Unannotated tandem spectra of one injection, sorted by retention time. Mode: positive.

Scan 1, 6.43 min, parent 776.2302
mz <- c(207.0304, 223.0625, 266.9959, 281.0547, 297.0811, 299.0615, 300.0641, 355.0682, 356.0689, 357.0678, 359.0303, 360.0333, 371.1018, 372.1047, 373.1028, 429.0895, 430.0856, 431.0904, 445.1165, 446.1281, 447.1233, 503.1106)
intensity <- c(11.2, 26.3, 12.6, 20.1, 26.0, 49.3, 18.5, 100.0, 36.2, 20.4, 25.4, 11.5, 90.8, 26.8, 12.1, 17.4, 12.3, 11.4, 41.0, 13.3, 13.7, 17.2)

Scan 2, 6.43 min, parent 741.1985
mz <- c(149.0417, 221.0820, 225.0414, 239.0960, 281.0496, 299.0589, 300.0752, 341.0181, 344.9763, 355.0685, 356.0723, 359.0260, 360.0230, 415.0355, 416.0345, 429.0892, 431.0858, 503.1008, 504.1186, 505.1040, 625.4210, 686.4421)
intensity <- c(18.5, 31.5, 34.5, 40.6, 60.0, 100.0, 25.1, 29.7, 23.6, 41.8, 19.4, 43.3, 19.1, 41.5, 27.9, 64.8, 23.0, 54.8, 19.1, 21.2, 16.4, 24.5)

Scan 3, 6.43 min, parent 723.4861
mz <- c(383.1404, 439.2004, 495.2629, 496.2672, 551.3300, 552.3376, 607.3912, 608.3973, 663.4519, 664.4634, 665.4607, 685.4354, 686.4386, 687.4456)
intensity <- c(2.1, 5.6, 7.4, 2.9, 6.1, 3.0, 9.7, 4.4, 19.3, 8.6, 2.0, 100.0, 29.8, 5.0)

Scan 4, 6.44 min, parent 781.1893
mz <- c(223.0624, 281.0494, 285.0130, 297.0802, 298.0798, 299.0663, 355.0710, 356.0706, 357.0751, 371.1007, 372.1034, 373.0970, 417.0350, 429.0894, 430.0919, 431.0888, 445.1204, 446.1156, 447.1099, 504.1088, 505.1091, 781.1907)
intensity <- c(2.7, 2.0, 2.6, 1.9, 1.8, 5.1, 4.9, 4.7, 3.5, 8.5, 8.5, 6.0, 1.9, 2.5, 2.9, 2.2, 3.1, 2.8, 2.2, 3.0, 2.2, 100.0)

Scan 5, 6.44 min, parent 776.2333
mz <- c(223.0638, 266.9995, 281.0533, 282.0509, 297.0806, 299.0601, 300.0653, 342.0174, 355.0703, 356.0720, 357.0666, 359.0286, 371.1021, 372.1031, 373.0968, 429.0867, 430.0891, 431.0932, 445.1223, 447.1182, 503.1102, 743.1859)
intensity <- c(42.7, 18.7, 25.1, 15.5, 41.8, 56.4, 22.3, 14.1, 100.0, 27.0, 8.3, 30.5, 87.6, 44.6, 28.1, 30.2, 19.3, 16.0, 44.7, 17.7, 12.5, 8.3)

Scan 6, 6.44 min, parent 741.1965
mz <- c(149.0465, 167.0533, 239.0914, 240.0978, 241.0899, 281.0534, 282.0494, 283.0470, 299.0626, 301.0555, 326.9601, 341.0220, 359.0285, 415.0385, 429.0894, 430.0853, 433.3108, 434.2981, 503.1096, 504.1066, 536.9085, 685.4370)
intensity <- c(25.2, 11.9, 15.5, 11.9, 16.9, 18.2, 24.0, 11.3, 57.1, 21.6, 13.7, 18.5, 30.3, 36.7, 100.0, 32.3, 14.1, 10.7, 33.3, 13.9, 10.1, 23.8)

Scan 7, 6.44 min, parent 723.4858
mz <- c(439.2058, 495.2614, 496.2653, 551.3292, 552.3315, 607.3925, 608.3963, 663.4546, 664.4589, 665.4634, 685.4355, 686.4383, 687.4360)
intensity <- c(3.4, 5.2, 2.9, 8.8, 3.0, 11.9, 9.1, 18.2, 12.9, 3.5, 100.0, 30.6, 3.5)

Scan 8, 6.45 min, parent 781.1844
mz <- c(116.0854, 117.0629, 122.0892, 124.0882, 208.8841, 281.0478, 283.0469, 301.0674, 342.0171, 356.0669, 357.0743, 362.0270, 371.0970, 372.0976, 373.0883, 445.1265, 446.1185, 519.1385, 643.4444, 663.4486, 745.3463, 781.1835)
intensity <- c(5.1, 2.7, 2.8, 3.5, 2.5, 2.9, 3.7, 3.3, 2.9, 3.7, 5.1, 2.5, 12.1, 10.3, 5.6, 3.7, 5.7, 3.2, 4.4, 3.7, 3.7, 100.0)

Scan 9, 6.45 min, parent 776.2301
mz <- c(223.0701, 281.0499, 285.0072, 299.0574, 355.0714, 356.0787, 357.0808, 359.0280, 360.0297, 371.1032, 372.1025, 373.1027, 415.0342, 429.0914, 430.0869, 445.1223, 446.1168, 504.1097, 691.2460, 735.3344, 773.6043, 774.2942)
intensity <- c(48.4, 21.4, 33.3, 16.8, 23.5, 21.1, 53.7, 19.7, 16.8, 100.0, 66.3, 38.3, 17.2, 42.5, 26.7, 23.2, 18.9, 23.2, 15.8, 16.5, 22.5, 17.2)

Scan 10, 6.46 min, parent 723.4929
mz <- c(495.2740, 551.3292, 552.3334, 607.3917, 608.4022, 663.4554, 664.4590, 665.4603, 685.4368, 686.4397, 687.4360, 721.6414)
intensity <- c(3.9, 8.7, 4.0, 9.4, 4.1, 18.6, 11.7, 6.2, 100.0, 29.6, 4.4, 2.8)

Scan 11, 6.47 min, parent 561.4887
mz <- c(137.1309, 180.9535, 184.9822, 188.9944, 203.0536, 231.2059, 281.2966, 310.3084, 342.7744, 355.9221, 386.9794, 421.3274, 427.3591, 459.3719, 541.3424, 543.4761, 545.4949, 558.5023, 559.3894, 559.4467, 559.5161, 561.4919)
intensity <- c(6.2, 6.5, 8.2, 6.0, 6.5, 8.5, 14.0, 8.0, 6.2, 6.2, 6.2, 8.5, 7.6, 6.0, 7.5, 13.5, 6.7, 10.4, 8.5, 14.2, 100.0, 60.7)

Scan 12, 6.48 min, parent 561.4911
mz <- c(80.9517, 90.9773, 181.1580, 205.1484, 273.2249, 283.2808, 299.3098, 333.1994, 335.8712, 338.1543, 361.4378, 443.3467, 464.2665, 525.1686, 525.4772, 546.2742, 558.0842, 559.3909, 559.4210, 559.4589, 559.5190, 561.4888)
intensity <- c(7.7, 15.2, 7.7, 6.9, 7.1, 7.1, 6.7, 8.7, 7.9, 6.7, 7.9, 6.7, 6.7, 8.1, 11.0, 6.7, 7.1, 9.9, 9.5, 20.1, 100.0, 94.5)

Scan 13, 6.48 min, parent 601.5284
mz <- c(180.1121, 206.8755, 211.1464, 228.9966, 231.0542, 276.8013, 281.2554, 299.1324, 315.2908, 320.0913, 321.2427, 326.0743, 332.3066, 355.8458, 417.1059, 424.2199, 425.8813, 485.3864, 506.8611, 546.3187, 599.4639, 601.5278)
intensity <- c(10.5, 10.9, 10.5, 10.9, 10.2, 10.2, 10.5, 15.7, 10.9, 12.8, 13.7, 10.9, 11.8, 10.2, 13.7, 10.5, 11.5, 12.8, 10.9, 10.9, 37.1, 100.0)

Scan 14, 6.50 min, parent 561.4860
mz <- c(135.1158, 193.1810, 197.1286, 216.9276, 256.8168, 291.2187, 299.3066, 300.1323, 301.2619, 309.3241, 310.3113, 329.2279, 333.2393, 351.1646, 391.2050, 405.3722, 413.3737, 431.3899, 459.2775, 495.4416, 542.4554, 559.5125)
intensity <- c(11.4, 9.6, 9.9, 12.3, 12.7, 8.9, 10.5, 9.3, 17.0, 22.8, 9.6, 11.7, 9.3, 10.2, 9.3, 14.2, 16.4, 14.5, 10.5, 9.9, 9.3, 100.0)

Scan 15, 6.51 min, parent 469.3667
mz <- c(80.9487, 95.0158, 117.9597, 140.0640, 187.0392, 195.0853, 195.1735, 208.8890, 218.9313, 302.9646, 308.9811, 340.9617, 358.0864, 379.2154, 384.8996, 386.9892, 387.1258, 467.3677, 467.4473, 467.8083, 467.8549, 469.3653)
intensity <- c(18.9, 4.6, 9.4, 3.6, 4.8, 4.0, 5.2, 4.8, 4.8, 3.9, 3.8, 4.5, 3.9, 3.7, 4.6, 4.5, 4.0, 6.3, 4.5, 3.7, 5.4, 100.0)

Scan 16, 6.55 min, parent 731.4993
mz <- c(179.0930, 223.0261, 244.1723, 251.1597, 275.2189, 276.8112, 299.1084, 321.2357, 328.9011, 381.3018, 392.1721, 563.4587, 564.2519, 687.4453, 690.4147, 692.4361, 706.5455, 713.2233, 713.4818, 714.4895, 715.5052, 731.4952)
intensity <- c(6.1, 6.7, 8.9, 6.5, 6.0, 6.3, 6.7, 6.1, 6.1, 6.8, 6.1, 5.8, 6.1, 23.3, 6.5, 6.0, 5.8, 7.2, 100.0, 54.1, 13.1, 28.4)

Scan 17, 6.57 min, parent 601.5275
mz <- c(117.0892, 210.9889, 216.9586, 226.8853, 267.0858, 311.2944, 359.9484, 399.7830, 417.3024, 427.2357, 431.7786, 483.3390, 485.4106, 499.8414, 542.0080, 593.0106, 598.4940, 598.7193, 598.9070, 599.4045, 599.4576, 601.5276)
intensity <- c(11.1, 8.6, 11.1, 16.5, 18.7, 12.1, 13.3, 15.6, 8.9, 14.9, 9.5, 12.4, 12.7, 12.4, 9.8, 10.8, 12.7, 12.4, 8.9, 10.5, 25.4, 100.0)

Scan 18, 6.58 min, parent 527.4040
mz <- c(90.9696, 95.9056, 161.0172, 184.9021, 253.0963, 254.8191, 270.9770, 283.2658, 284.1857, 402.8167, 440.3245, 480.9609, 487.8079, 490.4442, 497.8372, 507.4172, 521.3816, 523.6155, 525.2382, 525.3450, 525.4345, 527.4022)
intensity <- c(10.8, 8.9, 7.9, 9.2, 8.3, 11.1, 9.8, 10.5, 7.6, 10.8, 9.8, 9.5, 9.2, 7.9, 7.9, 12.7, 14.0, 8.6, 8.9, 13.3, 45.4, 100.0)

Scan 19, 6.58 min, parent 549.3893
mz <- c(123.1155, 167.1820, 208.9111, 256.8232, 277.2274, 288.8424, 298.3421, 299.3483, 300.7851, 305.1187, 331.8019, 337.1181, 377.9839, 380.3796, 419.2677, 424.9440, 511.2961, 517.4596, 531.3733, 546.3575, 547.3391, 549.3942)
intensity <- c(10.3, 10.7, 10.0, 18.0, 11.9, 10.0, 22.6, 10.3, 10.7, 17.6, 9.6, 13.8, 10.3, 10.0, 11.9, 16.5, 15.3, 19.2, 16.5, 13.0, 13.0, 100.0)

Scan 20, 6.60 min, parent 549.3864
mz <- c(80.9498, 163.1109, 177.0143, 184.8865, 198.9982, 200.0146, 208.1208, 223.1565, 289.1952, 298.3467, 340.0794, 402.4402, 418.4115, 436.3484, 507.0580, 511.4108, 513.3735, 524.0107, 538.9987, 547.4420, 547.4742, 549.3928)
intensity <- c(12.7, 12.0, 13.1, 11.6, 13.1, 10.4, 13.5, 12.7, 15.5, 48.6, 10.4, 12.7, 13.5, 12.0, 10.8, 11.2, 12.7, 15.5, 10.8, 16.7, 21.9, 100.0)

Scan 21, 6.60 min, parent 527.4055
mz <- c(97.0411, 211.1000, 212.0414, 251.0833, 363.1813, 411.1668, 432.2651, 445.4081, 453.7394, 468.2974, 471.3308, 471.4509, 486.3742, 509.3893, 520.0238, 524.3309, 524.5440, 524.5889, 525.2551, 525.4283, 525.6088, 527.4081)
intensity <- c(6.3, 7.4, 7.2, 8.5, 7.2, 6.5, 6.7, 5.9, 6.5, 7.4, 8.0, 6.1, 6.1, 8.3, 7.4, 6.3, 6.1, 8.5, 15.6, 27.4, 6.1, 100.0)

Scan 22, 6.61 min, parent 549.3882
mz <- c(82.9459, 137.0577, 169.0978, 183.1164, 196.8602, 197.1363, 221.1339, 225.1619, 239.1799, 268.1968, 281.1773, 296.3333, 298.3446, 339.7963, 351.1880, 395.2291, 467.2656, 483.3770, 491.0414, 512.0726, 547.3795, 549.3883)
intensity <- c(14.0, 17.6, 12.6, 11.5, 12.2, 10.4, 10.4, 14.0, 12.6, 10.4, 10.8, 15.5, 16.2, 11.9, 11.2, 17.6, 11.2, 11.5, 16.6, 16.9, 19.8, 100.0)

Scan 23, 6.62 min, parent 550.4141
mz <- c(119.0841, 131.0862, 146.1016, 169.0997, 171.0246, 181.1059, 189.0146, 189.1628, 193.0878, 209.1206, 213.1651, 238.1639, 251.1333, 281.0831, 289.7779, 298.3427, 309.1091, 312.9945, 313.1964, 434.3877, 507.0586, 543.9817)
intensity <- c(66.0, 69.8, 62.2, 67.9, 69.8, 66.0, 66.0, 69.8, 77.3, 86.8, 100.0, 71.7, 77.3, 75.5, 66.0, 71.7, 62.2, 64.1, 64.1, 96.2, 67.9, 71.7)

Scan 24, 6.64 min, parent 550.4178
mz <- c(107.0836, 134.0979, 135.1172, 145.1046, 161.1250, 171.1136, 186.1357, 197.1269, 211.1492, 212.1538, 223.1301, 225.1802, 279.2582, 297.2269, 298.3452, 323.1451, 345.2499, 458.3597, 459.3515, 460.3642, 547.4625, 550.4216)
intensity <- c(34.7, 26.3, 41.3, 29.3, 27.5, 32.9, 24.5, 32.3, 23.4, 27.5, 25.7, 23.4, 24.5, 32.3, 85.6, 25.1, 28.7, 26.9, 34.7, 23.4, 27.5, 100.0)

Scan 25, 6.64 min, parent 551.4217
mz <- c(106.0808, 133.1049, 133.9821, 134.1104, 147.1186, 157.0983, 171.1178, 173.1382, 183.1240, 199.1471, 200.8622, 208.1236, 225.1537, 229.0062, 336.2433, 458.3504, 515.4692, 535.3892, 549.3893, 549.4478, 549.7567, 551.4189)
intensity <- c(24.6, 44.6, 22.9, 38.3, 24.0, 28.6, 21.7, 22.3, 22.3, 42.3, 24.6, 22.9, 23.4, 22.3, 33.7, 27.4, 25.7, 22.3, 23.4, 24.6, 24.6, 100.0)

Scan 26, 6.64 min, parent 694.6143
mz <- c(76.0227, 215.9377, 250.9104, 256.0274, 257.9567, 287.0986, 345.0804, 361.1254, 365.1970, 439.3119, 539.4460, 579.4375, 623.9183, 646.4186, 650.9738, 659.3943, 675.6023, 676.6119, 677.5873, 692.3015, 692.5201, 694.6171)
intensity <- c(8.8, 8.0, 8.0, 8.8, 7.0, 7.2, 9.8, 7.8, 10.3, 11.1, 7.2, 9.0, 7.5, 8.8, 7.2, 14.0, 11.9, 22.5, 13.2, 9.3, 11.6, 100.0)

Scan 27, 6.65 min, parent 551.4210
mz <- c(102.0594, 129.9867, 131.0861, 145.0547, 147.1181, 169.1042, 173.1327, 189.1617, 191.1484, 197.1301, 201.1286, 202.9823, 222.1362, 280.1836, 284.2063, 319.2214, 400.2760, 405.3680, 458.3542, 459.3517, 491.1107, 531.0276)
intensity <- c(67.1, 47.4, 100.0, 50.0, 73.7, 89.5, 78.9, 46.1, 44.7, 60.5, 44.7, 48.7, 51.3, 48.7, 57.9, 50.0, 48.7, 51.3, 94.7, 64.5, 57.9, 46.1)

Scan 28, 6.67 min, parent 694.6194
mz <- c(147.1151, 165.9220, 184.0723, 187.9968, 361.8836, 378.9367, 426.3241, 437.1859, 480.5088, 558.6876, 636.0886, 639.2779, 651.9615, 653.4495, 675.5962, 676.5915, 677.5905, 678.6105, 691.1230, 691.5689, 692.4935, 694.6118)
intensity <- c(10.1, 12.7, 10.8, 13.4, 15.4, 15.0, 12.4, 12.4, 11.8, 10.8, 10.1, 10.8, 11.1, 11.1, 54.2, 36.3, 25.8, 17.0, 22.9, 14.7, 14.4, 100.0)

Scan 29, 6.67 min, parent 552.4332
mz <- c(85.1003, 109.1004, 140.0665, 146.0235, 154.9867, 186.1369, 188.1507, 198.1463, 223.8876, 241.2022, 263.1636, 265.1991, 298.3456, 298.8652, 343.1443, 357.1971, 436.8807, 548.6370, 549.1880, 550.4128, 550.4698, 550.6251)
intensity <- c(3.6, 5.9, 3.4, 3.8, 3.6, 4.0, 3.5, 5.1, 4.7, 4.0, 4.0, 4.3, 4.3, 4.2, 7.6, 4.4, 3.6, 3.7, 4.5, 6.5, 4.3, 100.0)

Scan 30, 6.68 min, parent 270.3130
mz <- c(148.0876, 172.0857, 209.1167, 254.1358, 254.2525, 270.3150)
intensity <- c(14.4, 10.1, 9.3, 5.4, 7.2, 100.0)

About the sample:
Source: Homo sapiens
MS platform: maXis
Study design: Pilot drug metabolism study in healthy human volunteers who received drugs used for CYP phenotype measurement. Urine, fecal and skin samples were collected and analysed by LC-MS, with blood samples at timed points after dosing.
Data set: DrugMetabolism
MassIVE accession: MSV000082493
